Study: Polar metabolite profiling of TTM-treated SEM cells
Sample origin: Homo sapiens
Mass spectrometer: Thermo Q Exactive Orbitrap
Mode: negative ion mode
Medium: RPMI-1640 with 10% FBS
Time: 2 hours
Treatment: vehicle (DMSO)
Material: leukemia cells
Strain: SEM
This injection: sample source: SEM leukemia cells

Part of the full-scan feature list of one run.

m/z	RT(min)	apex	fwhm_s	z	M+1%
187.024	3.28	5.5e5	17	-	-
143.035	3.28	4.1e5	18	-	-
331.066	3.28	3.2e5	14	-	-
426.897	3.30	2.5e6	24	-	-
381.001	3.30	2.3e6	20	-	-
166.051	3.30	1.3e6	13	-	-
448.918	3.30	1.3e6	23	-	-
271.045	3.30	7.6e5	53	-	-
109.040	3.30	6.7e5	30	-	-
327.028	3.30	6.6e5	15	-	-
425.994	3.30	4.6e5	11	-	-
94.990	3.30	4.5e5	10	-	-
140.989	3.30	3.8e5	11	-	-
185.960	3.32	2.3e6	33	-	-
153.067	3.32	2.0e6	17	-	-
155.962	3.32	1.2e6	26	-	-
105.022	3.32	1.1e6	18	-	-
857.883	3.32	1.1e6	14	-	-
526.861	3.32	9.3e5	18	-	-
349.008	3.32	5.1e5	8	-	-
364.987	3.32	4.3e5	13	-	-
426.975	3.34	2.5e6	20	-	-
123.056	3.34	2.3e6	15	-	-
106.736	3.34	1.7e6	22	-	-
187.948	3.34	8.7e5	16	-	-
427.173	3.34	7.7e5	18	-	-
116.964	3.34	6.2e5	15	-	-
122.024	3.34	5.9e5	50	-	-
426.694	3.34	5.7e5	11	-	-
167.035	3.34	5.3e5	35	-	-
140.971	3.34	5.1e5	16	-	-
188.952	3.34	5.1e5	14	-	-
137.007	3.34	4.6e5	13	-	-
83.991	3.34	3.8e5	11	-	-
200.955	3.36	2.5e6	24	-	-
383.950	3.36	2.2e6	25	-	-
156.966	3.36	2.1e6	29	-	-
293.952	3.36	1.2e6	13	-	-
213.466	3.36	7.4e5	9	-	-
291.072	3.36	6.4e5	7	-	-
186.952	3.36	5.2e5	14	-	-
203.056	3.36	4.9e5	18	-	-
128.964	3.37	2.8e6	28	-	-
141.955	3.37	1.9e6	24	-	-
113.960	3.37	1.8e6	21	-	-
111.056	3.37	1.2e6	10	-	-
308.959	3.37	8.5e5	16	-	-
547.961	3.37	8.0e5	15	-	-
454.967	3.37	7.8e5	16	-	-
84.975	3.37	5.8e5	11	-	-
82.996	3.39	2.8e6	54	-	-
144.958	3.39	1.4e6	22	-	-
340.962	3.39	7.5e5	10	-	-
193.003	3.39	6.0e5	13	-	-
125.011	3.39	5.3e5	16	-	-
177.040	3.39	4.2e5	8	-	-
384.942	3.41	2.0e6	26	-	-
139.963	3.41	1.6e6	20	-	-
335.946	3.41	1.1e6	11	-	-
95.014	3.41	9.1e5	10	-	-
426.703	3.41	6.6e5	8	-	-
75.008	3.41	6.3e5	13	-	-
127.967	3.41	5.1e5	16	-	-
261.958	3.43	3.0e6	25	-	-
152.982	3.43	1.2e6	18	-	-
126.986	3.43	1.2e6	10	-	-
426.889	3.43	1.1e6	15	-	-
126.990	3.43	9.9e5	10	-	-
109.983	3.43	8.5e5	17	-	-
172.953	3.43	7.1e5	17	-	-
167.958	3.43	6.9e5	20	-	-
203.002	3.43	6.3e5	5	-	-
212.964	3.45	3.5e6	26	-	-
844.894	3.45	1.5e6	7	-	-
108.975	3.45	1.4e6	28	-	-
239.019	3.45	1.1e6	8	-	-
169.987	3.45	8.2e5	13	-	-
171.961	3.45	6.0e5	16	-	-
125.997	3.47	1.1e6	14	-	-
294.968	3.47	6.2e5	14	-	-
184.061	3.49	1.9e6	17	-	-
187.960	3.49	1.1e6	18	-	-
185.045	3.49	8.2e5	13	-	-
127.971	3.51	1.9e6	25	-	-
87.884	3.53	2.8e6	6	-	-
91.437	3.53	6.1e5	9	-	-
302.966	3.55	1.5e6	13	-	-
257.869	3.55	1.4e6	7	-	-
520.962	3.55	1.3e6	7	-	-
108.994	3.55	1.1e6	25	-	-
98.991	3.55	9.9e5	9	-	-
257.951	3.62	2.2e6	8	-	-
395.014	3.64	2.2e6	10	-	-
494.889	3.66	2.2e6	20	-	-
207.982	3.68	2.8e6	17	-	-
138.968	3.68	2.2e6	42	-	-
156.001	3.68	1.8e6	17	-	-
87.996	3.72	3.2e6	16	-	-
812.920	3.72	3.1e6	23	-	-
257.871	3.72	2.4e6	7	-	-
